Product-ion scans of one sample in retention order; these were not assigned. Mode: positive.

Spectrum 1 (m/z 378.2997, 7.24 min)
# m/z	I(rel)
378.2942	100
360.2941	76
376.2872	52
208.2033	36
209.2131	20
235.1778	16
289.1588	16
316.2976	16
358.2905	15
164.1053	15
190.1323	15
361.2923	15
281.1919	14
263.1776	14
249.3086	14
240.1733	13
305.1974	13
254.2122	13

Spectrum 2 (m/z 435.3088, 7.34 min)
# m/z	I(rel)
435.3078	100
319.2240	47
277.2144	16
433.2802	16
262.2149	16
419.3532	15
279.2250	15
239.1401	13
306.1965	13
418.3166	11
278.2136	10
417.3315	10
200.1311	10
220.8472	10
179.1838	10
171.1058	9
295.2330	9
95.0495	9

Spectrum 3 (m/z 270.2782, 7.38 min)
# m/z	I(rel)
270.2787	100
125.0920	13
151.1543	10
253.2129	9
251.1218	7
251.2441	7
149.0606	7
223.1927	6
229.2140	6
252.2431	5

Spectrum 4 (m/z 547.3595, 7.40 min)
# m/z	I(rel)
547.3564	100
545.3793	11
545.3388	7
277.2104	5
253.1438	4
133.0914	4
233.0628	4
509.3981	3
239.0849	3
305.1759	3
335.2567	3
223.1274	3
220.1810	3
317.2110	3
294.1974	3
298.3593	3
168.0666	3
258.1962	3

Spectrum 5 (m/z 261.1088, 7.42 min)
# m/z	I(rel)
261.1073	100
245.2202	9
177.1333	8
205.1527	8
165.1772	7
175.1201	7
165.1538	6
225.1497	6
149.0943	6
197.1078	5
235.0819	5
162.0144	4
171.0726	4

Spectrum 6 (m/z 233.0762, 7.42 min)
# m/z	I(rel)
233.0800	100
217.1743	8
137.1306	7
216.1112	5
121.1010	3

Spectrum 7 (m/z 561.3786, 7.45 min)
# m/z	I(rel)
267.1566	100
561.3781	95
249.1470	52
335.2140	38
559.3777	33
207.1053	27
558.3864	26
336.2209	24
251.1195	21
166.0842	21
559.3436	20
298.1379	19
558.4193	19
249.0949	18
207.1346	17
502.3571	17
267.1253	17
107.0876	17

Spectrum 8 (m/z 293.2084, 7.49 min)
# m/z	I(rel)
293.2061	100
277.2162	84
189.1111	25
151.1095	17
133.1056	14
147.1082	13
97.0957	9
95.0866	8
276.1926	8
91.0539	8
259.2013	8
193.1169	8
257.1678	7
107.0508	7
177.1563	7
169.0988	7
205.1294	7
231.2223	7

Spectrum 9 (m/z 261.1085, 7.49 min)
# m/z	I(rel)
261.1053	100
191.1638	5
245.2158	5
259.2212	4
185.0864	4
233.2263	4
242.1714	3
259.0840	3

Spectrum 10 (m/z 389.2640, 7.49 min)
# m/z	I(rel)
389.2642	100
387.2331	16
149.0707	11
241.1844	9
335.2827	9
303.2252	9
247.1682	8
385.6832	8
191.1079	8
387.1612	7
372.2879	7
148.1207	7
106.0589	6
165.1271	6
288.1802	6
285.2341	6
372.2260	6
335.1457	6

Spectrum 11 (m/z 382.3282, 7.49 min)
# m/z	I(rel)
118.0887	100
380.3117	79
364.2917	38
109.1030	35
119.0914	26
181.1232	25
380.2691	24
126.0994	22
146.1161	21
194.1334	20
337.2407	19
170.1428	19
256.1889	19
345.1993	18
201.1407	18
122.0821	17
211.1092	16
181.1953	16

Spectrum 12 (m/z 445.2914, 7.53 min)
# m/z	I(rel)
301.2118	100
445.2964	24
302.2169	11
443.3239	9
427.3551	5
129.0881	4
161.1167	3
167.0694	3
301.1361	2
342.2320	2
351.2024	2
428.3609	2
127.1064	2
165.1335	2

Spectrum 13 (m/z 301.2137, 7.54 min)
# m/z	I(rel)
276.2735	100
209.1790	72
171.1393	69
91.0683	57
83.0827	53
157.1479	44
259.2646	42
283.2568	40
123.1144	22
145.0782	22
258.2245	20
299.1642	16

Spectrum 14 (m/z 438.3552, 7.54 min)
# m/z	I(rel)
438.3530	100
420.3496	31
324.2485	29
279.2261	25
277.2145	22
293.2130	19
338.2762	17
295.2292	16
421.3552	15
253.1751	13
137.0898	13
436.3135	13
306.2349	13
166.1231	12
194.1030	12
321.2375	12
142.1228	12
320.2569	11

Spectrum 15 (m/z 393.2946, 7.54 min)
# m/z	I(rel)
391.2695	100
113.0617	28
275.1963	27
378.3170	26
335.2337	25
143.1668	23
189.1531	23
145.1226	23
308.2022	23
177.1482	22
218.1390	21
130.0262	20
373.2433	18
97.0556	18
99.0691	18
243.2134	18
266.2037	18
261.2234	17

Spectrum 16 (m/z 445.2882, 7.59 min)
# m/z	I(rel)
445.2938	100
301.2148	76
302.2134	34
443.2428	28
125.1011	20
443.3302	20
129.0914	16
321.2906	13
271.1791	12
231.1043	12
276.1285	11
81.0670	11
159.0717	11
389.1388	10
443.2989	10
245.1108	10
245.2299	9
157.0168	9

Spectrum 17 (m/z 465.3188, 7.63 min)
# m/z	I(rel)
465.3179	100
349.1985	45
223.0914	35
167.0667	19
295.1484	15
277.2084	13
350.2029	10
463.3270	10
237.1123	9
462.3403	8
447.2860	6
295.2146	6
194.1531	6
247.2042	6
295.2343	6
139.0373	6
293.2039	6
193.1166	6

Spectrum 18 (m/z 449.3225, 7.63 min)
# m/z	I(rel)
449.3205	100
277.2162	14
447.3074	11
167.1020	6
195.0182	6
295.2203	4
279.2362	4
293.1956	4
303.2155	4
105.0710	4
278.2095	4
139.1391	4
157.1253	3
225.1659	3
352.2809	3
349.2763	3
139.0796	3
205.1212	3

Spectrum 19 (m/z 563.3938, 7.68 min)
# m/z	I(rel)
207.1340	100
563.3915	57
267.1577	53
298.1409	38
561.3766	33
561.4091	29
283.2560	28
561.3331	26
208.1379	25
249.1455	25
251.1236	25
293.2112	22
266.1540	21
247.1224	20
250.1367	19
265.2551	18
124.0477	17
165.0898	17

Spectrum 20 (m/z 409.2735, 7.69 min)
# m/z	I(rel)
409.2751	100
129.0914	26
321.2664	7
407.3352	6
147.1163	4
392.3158	4
173.1178	4
239.1212	4
308.2140	3
407.2862	3
224.1964	3
203.1072	3
345.2812	3
146.1254	3
295.2129	3
109.0864	3
240.1590	3
284.2146	2

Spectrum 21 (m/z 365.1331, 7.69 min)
# m/z	I(rel)
365.1303	100
193.1207	24
291.1850	16
363.2867	7
292.1918	6
293.2095	5
245.1592	5
193.0830	5
347.2998	4
123.0810	4
294.2196	4
206.1587	4
246.1489	4
349.3060	4
109.0997	4
207.0923	4
291.1263	4
167.0704	4

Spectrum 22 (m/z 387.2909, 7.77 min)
# m/z	I(rel)
123.0449	100
105.0384	81
213.1409	48
148.0494	26
214.1341	21
261.2239	21
105.0164	19
106.0326	17
328.3026	17
124.0434	16
244.1416	16
367.2817	15
368.2512	12
243.1183	11
209.1610	11
290.1585	10
227.1568	10
109.1008	10

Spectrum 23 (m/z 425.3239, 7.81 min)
# m/z	I(rel)
337.2743	100
129.0913	70
279.2214	24
338.2805	17
425.3296	16
168.1335	11
95.0836	11
180.9881	11
251.2396	10
277.2198	9
181.1231	8
183.1407	8
261.2211	8
267.2095	8
423.3482	8
238.1845	7
125.0922	7
137.0932	7

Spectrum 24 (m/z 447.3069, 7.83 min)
# m/z	I(rel)
303.2281	100
447.3076	83
304.2343	26
445.2332	15
167.0590	5
445.3309	5
95.0523	5
303.1430	4
295.2036	4
205.1934	4
277.2193	4
152.1126	4
168.0739	4
99.0752	4
377.3295	4
275.1704	3
81.0318	3
179.1370	3

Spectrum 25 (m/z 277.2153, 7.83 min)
# m/z	I(rel)
95.0861	100
181.1171	79
163.1481	73
135.1217	72
165.1252	62
181.0862	62
194.9507	61
165.0896	58
232.2144	58
93.0719	55
151.1451	54
137.1378	50
121.0984	49
185.1326	48
171.0926	47
97.0862	46
107.0411	45
243.1993	44

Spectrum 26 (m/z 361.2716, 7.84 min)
# m/z	I(rel)
341.3114	100
164.0741	73
107.0860	70
359.2494	70
163.0737	64
341.2801	62
187.1482	48
139.1503	42
341.2593	42
168.1348	41
344.2345	40
163.0574	36
217.1479	35
292.2396	34
359.1903	31
219.0982	30
160.0942	28
333.2858	28

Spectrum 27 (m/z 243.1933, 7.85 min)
# m/z	I(rel)
187.1334	100
169.1275	26
133.0988	16
243.1938	11
123.1116	9
151.1161	8
127.0724	7
134.1010	6
191.1109	6
169.0490	5
200.2017	5
81.0604	5
175.1450	5
188.1379	5
170.1240	5
152.1140	4
200.1810	4
196.1640	3

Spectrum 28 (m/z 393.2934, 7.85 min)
# m/z	I(rel)
393.2906	100
277.1724	42
375.2784	20
132.1034	17
391.2801	16
191.1082	15
376.2772	15
301.2395	13
277.1278	12
278.1855	12
137.0837	11
201.1679	11
207.1272	11
152.1089	11
159.1129	11
208.1458	11
170.0605	10
258.1882	9

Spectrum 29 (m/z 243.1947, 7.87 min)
# m/z	I(rel)
187.1301	100
188.1384	28
169.1219	20
151.1078	17
106.9895	9
170.1302	9
125.1332	7
163.1576	7
187.1617	7
113.0577	6
175.1379	6
87.0413	6
226.2047	6
224.1225	5
93.0743	4
189.1230	2

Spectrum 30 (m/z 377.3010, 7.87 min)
# m/z	I(rel)
377.2981	100
375.2884	19
305.2226	5
134.1108	4
324.2195	4
296.2383	4
375.2485	4
206.1489	3
125.1319	3
359.1967	3
137.0106	3
321.2801	3
195.1286	3
375.1989	3
337.2847	2
296.1875	2
251.1797	2
370.9017	2

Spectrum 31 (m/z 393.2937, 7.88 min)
# m/z	I(rel)
393.2960	100
277.1753	86
291.1986	16
375.2908	15
391.1916	14
391.2684	11
277.0859	11
237.1422	10
127.1161	10
100.0911	10
117.0727	9
125.0915	9
172.0798	9
341.2012	9
253.1941	9
276.1699	9
203.1823	8
165.0914	8

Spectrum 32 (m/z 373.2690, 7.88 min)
# m/z	I(rel)
215.1616	100
265.2483	72
187.1334	62
279.2247	55
159.0943	53
201.1286	51
91.0391	41
243.2000	41
99.1204	39
250.1397	38
337.3104	38
95.0659	37
297.2370	37
335.2665	36
201.1583	35
261.2193	35
106.0768	34
189.1642	34

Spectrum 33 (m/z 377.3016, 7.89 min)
# m/z	I(rel)
377.2982	100
375.2809	23
337.2650	6
275.2298	4
334.2440	4
171.0783	3
361.2852	3
316.2779	3
252.1703	3
97.9589	3
297.1630	3
239.1677	3
375.2226	2
361.1983	2
372.3770	1
337.2061	1
235.2165	1
274.9087	1

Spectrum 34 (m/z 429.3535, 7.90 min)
# m/z	I(rel)
129.0906	100
323.2898	90
324.3010	17
130.0917	15
297.2764	15
107.0893	11
413.3728	10
427.3450	9
225.0671	8
414.3861	8
412.2813	8
168.1353	7
217.0710	7
231.1683	7
254.2845	7
165.0844	7
173.1407	7
173.0757	7

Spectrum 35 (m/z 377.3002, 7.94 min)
# m/z	I(rel)
377.3028	100
375.2882	16
375.2642	11
185.1286	4
123.0111	4
195.1156	4
303.2020	3
185.0571	3
315.1973	3
263.2250	3
360.2663	3
136.1203	3
361.2745	3
153.0929	3
343.1435	3
161.0812	2
358.2447	2
251.2551	2

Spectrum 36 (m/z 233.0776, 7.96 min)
# m/z	I(rel)
233.0763	100
105.0720	8

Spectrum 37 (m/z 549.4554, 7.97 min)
# m/z	I(rel)
277.2119	100
295.2288	64
237.2172	38
547.3693	29
121.0989	26
296.2235	26
547.3998	26
195.1393	25
213.1442	24
219.2097	24
189.1077	23
278.2155	23
173.1184	22
109.1062	21
279.2040	21
99.0814	20
241.1897	19
477.2430	19

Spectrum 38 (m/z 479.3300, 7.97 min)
# m/z	I(rel)
479.3231	100
477.3216	86
277.2180	31
477.3579	30
476.3757	29
477.2657	27
267.2209	26
97.0955	24
291.1780	22
287.2847	22
173.1322	19
265.2088	18
160.1264	18
476.3220	17
261.0966	17
461.4318	17
214.0810	16
222.1087	16

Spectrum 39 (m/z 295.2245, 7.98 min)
# m/z	I(rel)
277.2190	100
189.1146	50
293.2098	40
99.0695	31
109.0940	30
279.2341	29
223.1393	28
85.0974	22
261.2456	21
159.1185	19
83.0894	18
278.2336	18
278.2108	17
151.1138	17
152.1076	17
179.1190	17
231.1989	16
119.0828	16

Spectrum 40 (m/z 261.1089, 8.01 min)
# m/z	I(rel)
261.1079	100
176.8177	6
143.1459	4

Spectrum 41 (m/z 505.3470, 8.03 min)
# m/z	I(rel)
505.3495	100
361.2662	61
362.2724	14
361.2060	11
163.1135	7
503.3279	6
503.2859	6
213.1458	5
444.2897	5
261.1439	5
502.3764	5
279.2099	5
503.4159	5
107.0585	4
226.1807	4
333.2216	4
363.2273	4
179.1037	4

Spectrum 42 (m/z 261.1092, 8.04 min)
# m/z	I(rel)
261.1076	100
233.2294	7
105.0682	6
225.1841	6
245.2341	5
191.1545	5
135.1217	4
227.9507	2

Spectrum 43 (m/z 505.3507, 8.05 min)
# m/z	I(rel)
505.3524	100
361.2705	63
503.3292	30
362.2613	20
362.2903	16
277.2205	15
362.2354	13
214.1565	13
209.1721	12
487.3685	12
374.3074	11
251.2007	9
223.0946	9
109.1046	8
185.0989	8
165.1295	8
121.0984	8
190.1316	8

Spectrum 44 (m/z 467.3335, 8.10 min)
# m/z	I(rel)
168.1390	100
186.1483	48
277.2166	43
465.3571	30
173.1116	27
465.2570	25
187.1245	23
171.0973	22
465.3238	22
293.2282	20
278.1954	20
251.2356	18
401.3053	18
139.0930	18
127.1105	17
178.1311	17
299.2423	17
155.1402	17

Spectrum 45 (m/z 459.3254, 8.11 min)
# m/z	I(rel)
459.3218	100
297.2617	35
175.1328	24
457.3324	22
439.0971	18
201.1071	18
423.3008	18
295.1177	17
442.3830	17
261.1671	16
439.3772	16
275.1525	15
411.3462	15
239.2330	14
269.2485	14
229.1363	13
175.1071	13
191.1682	13

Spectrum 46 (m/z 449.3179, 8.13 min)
# m/z	I(rel)
449.3241	100
447.3521	9
303.2226	8
447.2806	8
161.1252	7
135.1248	7
375.3130	7
157.1163	6
193.1183	6
387.7398	5
293.1773	5
225.1163	5
189.1162	5
291.1970	5
292.2303	5
428.2946	5
158.1140	4
165.1126	4

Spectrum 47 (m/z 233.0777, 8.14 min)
# m/z	I(rel)
233.0783	100
172.1679	10

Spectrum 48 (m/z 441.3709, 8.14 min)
# m/z	I(rel)
441.3670	100
182.0818	10
287.2157	10
153.1316	10
109.1066	9
290.2091	9
231.2200	9
173.1311	8
423.3459	8
303.2243	8
105.0704	7
421.1801	7
263.2370	7
151.0767	7
251.1797	7
354.2723	7
115.0353	7
199.1926	7

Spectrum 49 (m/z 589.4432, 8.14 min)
# m/z	I(rel)
277.2140	100
295.2292	69
587.4310	44
296.2340	39
179.1420	33
173.0986	32
208.1437	28
323.2238	25
289.1732	23
189.1319	22
207.1396	21
230.1427	21
178.1287	21
122.0654	20
275.1987	20
295.1715	20
214.1612	19
151.1490	19

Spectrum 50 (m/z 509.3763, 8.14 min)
# m/z	I(rel)
507.3696	100
506.3845	75
293.2141	68
292.2381	67
170.1166	65
298.2457	63
167.0765	58
213.1496	53
297.2489	51
224.2030	50
507.3200	49
410.3070	47
213.1326	46
475.3584	46
279.2354	44
492.3765	41
147.1034	38
406.2850	38

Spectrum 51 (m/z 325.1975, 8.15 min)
# m/z	I(rel)
325.1964	100
267.2663	15
285.2591	14
227.1818	10
265.2466	10
253.2074	8
323.2526	8
289.1912	7
98.1080	7
309.2125	7
256.2535	7
233.1939	6
303.2878	6
323.2962	6
193.1900	5
155.1001	5
269.1244	5
304.2918	5

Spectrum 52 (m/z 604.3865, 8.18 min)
# m/z	I(rel)
439.3318	100
324.2227	69
175.1067	38
320.1808	38
293.1593	36
295.2204	36
587.4369	36
277.2290	34
346.2071	33
602.4358	32
235.8410	31
119.0864	30
587.3808	30
482.3436	30
181.1563	29
271.1664	29
423.1391	29
432.3713	29

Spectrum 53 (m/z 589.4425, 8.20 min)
# m/z	I(rel)
306.2002	100
277.2124	69
589.4473	45
295.2250	35
587.4140	27
307.2065	25
278.2177	18
296.2272	16
179.1439	16
305.1794	16
241.2025	13
295.1872	12
189.1241	12
308.1940	10
204.1391	10
161.0975	9
289.1852	8
288.1892	8

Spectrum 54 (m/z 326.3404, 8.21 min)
# m/z	I(rel)
326.3371	100
256.2622	12
267.2740	2
285.2831	2
172.1746	2
303.2964	1
324.3221	1
309.2285	1
271.2119	1
136.1001	1
257.2705	1
214.2124	1
115.0460	1
265.2532	1
282.2238	1
308.2027	1
214.1483	1
95.0677	1

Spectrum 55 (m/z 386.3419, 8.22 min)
# m/z	I(rel)
386.3368	100
349.3459	11
213.1526	11
100.0533	9
106.0531	9
105.0635	8
114.0850	8
130.0494	8
186.1270	8
214.1466	8
111.1194	8
122.0921	7
123.1048	7
253.1967	7
244.1653	7
124.9985	6
367.2161	6
218.1582	6

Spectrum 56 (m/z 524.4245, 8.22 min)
# m/z	I(rel)
119.0790	100
157.1033	75
158.1206	70
213.1435	68
381.2548	67
105.0629	65
522.3695	65
249.2177	62
295.2210	61
253.1044	57
287.1096	57
254.2017	56
226.1360	55
296.2115	53
408.3136	52
491.3587	50
101.0741	49
451.3492	49

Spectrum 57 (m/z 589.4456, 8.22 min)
# m/z	I(rel)
306.2050	100
277.2167	70
295.2238	35
289.1786	24
587.4299	20
278.2201	18
179.1433	17
307.2056	15
296.2213	15
288.1765	12
307.1596	12
161.1289	12
297.2274	11
308.1963	11
279.2039	10
306.1369	10
192.1388	10
333.1792	9

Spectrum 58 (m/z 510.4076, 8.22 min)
# m/z	I(rel)
170.1144	100
228.1598	91
323.2909	77
510.4136	68
324.2955	36
410.3251	20
323.2177	16
493.3800	16
213.1517	15
229.1539	15
246.1704	13
310.2415	12
507.3501	12
298.2896	10
494.4005	10
324.2603	9
171.1200	9
232.1745	9

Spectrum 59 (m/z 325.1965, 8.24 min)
# m/z	I(rel)
325.1964	100
309.2179	12
91.0565	9
171.1127	9
180.1396	8
284.2945	7
279.2313	7
306.2488	7
113.0847	6
280.2272	6
323.1680	6
263.2015	6
151.1474	5
125.0537	5
323.2956	5
323.2577	4
214.1354	4
305.2694	3

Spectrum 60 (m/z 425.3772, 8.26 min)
# m/z	I(rel)
175.1500	100
217.2001	78
189.1595	74
271.2415	63
180.9866	48
95.0881	47
329.2619	44
407.3783	41
205.2024	39
269.2324	37
329.2917	36
205.1467	34
269.1651	34
206.2036	32
423.2129	32
219.2035	32
179.0901	31
207.1648	29

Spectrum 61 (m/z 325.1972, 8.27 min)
# m/z	I(rel)
325.1929	100
249.1452	15
96.0968	14
256.2312	14
323.1508	13
105.0731	12
93.0701	11
323.3042	11
247.2462	10
270.2784	10
307.2026	9
269.0949	8
323.2602	8
163.0548	7
256.2608	7
265.2622	7
251.2051	6
125.1246	6

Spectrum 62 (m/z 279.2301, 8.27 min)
# m/z	I(rel)
279.2284	100
107.0906	26
197.1547	24
233.2231	24
125.1346	23
93.0448	23
105.0676	22
113.0955	21
234.2283	20
173.1347	19
216.1362	17
277.2734	16
165.1598	16
195.0979	15
122.1000	15
121.1016	14
115.0803	13
109.1040	12

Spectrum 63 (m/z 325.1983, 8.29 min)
# m/z	I(rel)
325.2024	100
323.3007	11
305.2318	8
279.2374	7
142.0263	6
231.1695	6
209.1960	5
193.1255	5
182.1609	5
306.1729	5
323.2501	4
141.1274	4
283.2635	4
299.1730	4
254.1334	4
270.2767	3

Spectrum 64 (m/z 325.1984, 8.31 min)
# m/z	I(rel)
325.1968	100
323.2934	35
196.1428	16
200.1743	13
186.1217	12
195.1338	12
310.2222	12
97.1048	11
186.1728	11
208.1814	10
265.2342	10
323.1806	10
138.9696	10
208.1441	10
110.1047	9
147.1055	8
323.2063	8
256.2250	8

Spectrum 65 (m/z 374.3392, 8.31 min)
# m/z	I(rel)
355.3228	100
126.1374	72
261.1023	54
154.1072	52
149.1150	51
299.2399	39
358.2202	31
356.3323	21
356.3120	20

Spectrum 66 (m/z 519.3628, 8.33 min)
# m/z	I(rel)
519.3630	100
517.3869	24
237.1923	9
295.2281	9
99.0802	9
107.0882	8
222.1568	8
331.2639	8
502.3555	8
207.1384	8
222.1085	7
268.0882	6
179.1767	6
233.1360	6
158.0869	6
342.2106	6
270.2102	6
177.1272	6

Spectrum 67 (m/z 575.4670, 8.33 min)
# m/z	I(rel)
295.2234	100
279.2298	80
403.3567	68
189.1122	67
405.3688	65
181.1552	64
293.2116	64
403.3214	63
209.1481	56
263.2364	56
557.4630	54
295.1992	54
389.3431	51
573.4151	51
296.2373	50
169.1448	47
195.1406	47
294.2715	47

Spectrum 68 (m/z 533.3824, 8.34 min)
# m/z	I(rel)
533.3873	100
251.2051	72
531.4091	49
269.2273	49
253.1881	41
323.2452	40
210.1870	34
266.1484	32
238.2324	31
95.0859	31
323.3165	31
437.3364	30
458.4275	30
88.1072	29
441.3284	29
253.1374	29
124.0653	28
235.1456	27

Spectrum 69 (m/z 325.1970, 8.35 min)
# m/z	I(rel)
325.1985	100
265.2396	13
323.2722	13
307.3061	13
305.2578	9
161.0905	8
270.1375	7
292.1935	7
290.2775	7
269.1299	6
273.1650	6
307.2684	6
99.0065	6
269.2609	6
233.2315	6
260.2070	5
263.1895	5
187.1577	5

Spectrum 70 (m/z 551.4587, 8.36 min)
# m/z	I(rel)
277.2101	100
95.0815	66
195.1385	66
295.2047	65
177.1292	64
475.3329	56
278.2059	53
295.2274	53
296.2323	50
189.1136	48
549.3795	45
171.1552	44
268.1961	43
155.1157	42
170.0720	42
236.1863	40
239.2383	40
295.1729	40

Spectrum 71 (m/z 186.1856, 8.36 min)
# m/z	I(rel)
186.1859	100
186.1451	18
186.1250	11

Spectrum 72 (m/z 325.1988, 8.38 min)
# m/z	I(rel)
325.1961	100
307.1815	16
283.2633	15
175.1148	14
224.2013	13
131.0839	13
194.1166	13
165.0955	12
251.2035	12
309.1892	12
245.2288	10
181.1550	10
261.2231	10
99.0809	10
97.0691	9
280.2338	9
173.9677	9
191.1679	9

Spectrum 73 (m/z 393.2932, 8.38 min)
# m/z	I(rel)
393.2956	100
149.0250	49
167.0359	19
391.2707	17
105.0513	16
150.0239	15
168.0402	13
167.9927	12
375.3488	10
291.2423	9
139.1135	8
263.2265	8
351.1843	8
247.2436	7
377.2686	7
138.1125	7
259.1892	7
113.1271	7

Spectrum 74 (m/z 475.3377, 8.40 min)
# m/z	I(rel)
475.3362	100
473.3421	16
305.1298	13
361.1919	13
164.1107	12
143.1098	11
95.0520	10
473.2939	10
212.1270	10
198.1137	9
179.1465	8
418.3670	8
418.1916	8
265.2270	8
416.3217	7
441.3740	7
249.0495	7
120.0646	7

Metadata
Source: Homo sapiens
MS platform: maXis
Preparation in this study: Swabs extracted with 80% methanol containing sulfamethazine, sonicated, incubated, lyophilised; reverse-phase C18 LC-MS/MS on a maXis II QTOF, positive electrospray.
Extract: 80% methanol
Material: skin swab
Treatment: decomposition of donor body outdoors
Method: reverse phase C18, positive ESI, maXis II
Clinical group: deceased
Study: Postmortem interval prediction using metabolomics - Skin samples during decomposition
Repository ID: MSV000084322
